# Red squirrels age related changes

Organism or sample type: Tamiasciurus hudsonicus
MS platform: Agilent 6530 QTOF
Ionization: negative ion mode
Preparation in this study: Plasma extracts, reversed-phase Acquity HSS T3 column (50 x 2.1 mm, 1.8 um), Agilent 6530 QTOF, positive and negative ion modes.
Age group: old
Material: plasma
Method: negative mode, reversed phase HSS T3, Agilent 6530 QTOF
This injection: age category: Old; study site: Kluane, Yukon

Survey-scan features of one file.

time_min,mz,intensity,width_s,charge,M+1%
21.23,439.269,1.6e3,3,-,-
21.23,297.205,1.3e3,4,-,-
21.24,331.190,1.9e3,4,-,-
21.24,477.316,1.6e3,3,-,-
21.25,283.192,2.9e3,5,1,25
21.25,305.181,2.8e3,4,1,17
21.25,403.229,1.3e3,5,-,-
21.25,239.201,1.3e3,4,-,-
21.26,593.370,2.6e3,9,1,41
21.26,488.258,2.0e3,4,-,-
21.27,452.282,2.9e3,4,-,-
21.27,241.180,1.7e3,5,-,-
21.27,413.252,1.6e3,4,-,-
21.27,582.339,1.5e3,6,1,37
21.27,134.864,1.5e3,4,-,-
21.28,584.355,2.3e3,5,1,31
21.28,606.342,1.6e3,5,1,50
21.29,335.224,1.5e3,7,1,29
21.29,132.940,1.4e3,7,-,-
21.29,307.188,3.8e3,4,-,-
21.29,351.227,2.5e3,3,-,-
21.29,383.242,2.3e3,4,-,-
21.29,291.195,1.8e3,6,1,29
21.30,333.204,2.0e3,4,-,-
21.30,289.121,1.4e3,16,-,-
21.31,229.181,2.4e3,4,-,-
21.32,431.267,1.7e3,6,-,-
21.33,606.343,1.5e3,7,-,-
21.33,289.177,1.4e3,5,-,-
21.34,415.314,3.2e3,3,-,-
21.34,509.278,1.6e3,5,-,-
21.35,134.864,1.4e3,4,-,-
21.36,266.151,5.7e3,20,-,-
21.36,395.203,2.3e3,4,-,-
21.36,207.836,2.1e3,21,-,-
21.36,205.840,1.9e3,28,-,-
21.36,343.247,1.4e3,2,-,-
21.37,267.148,2.7e3,13,-,-
21.38,608.356,1.9e3,6,1,43
21.39,485.260,4.1e3,12,1,30
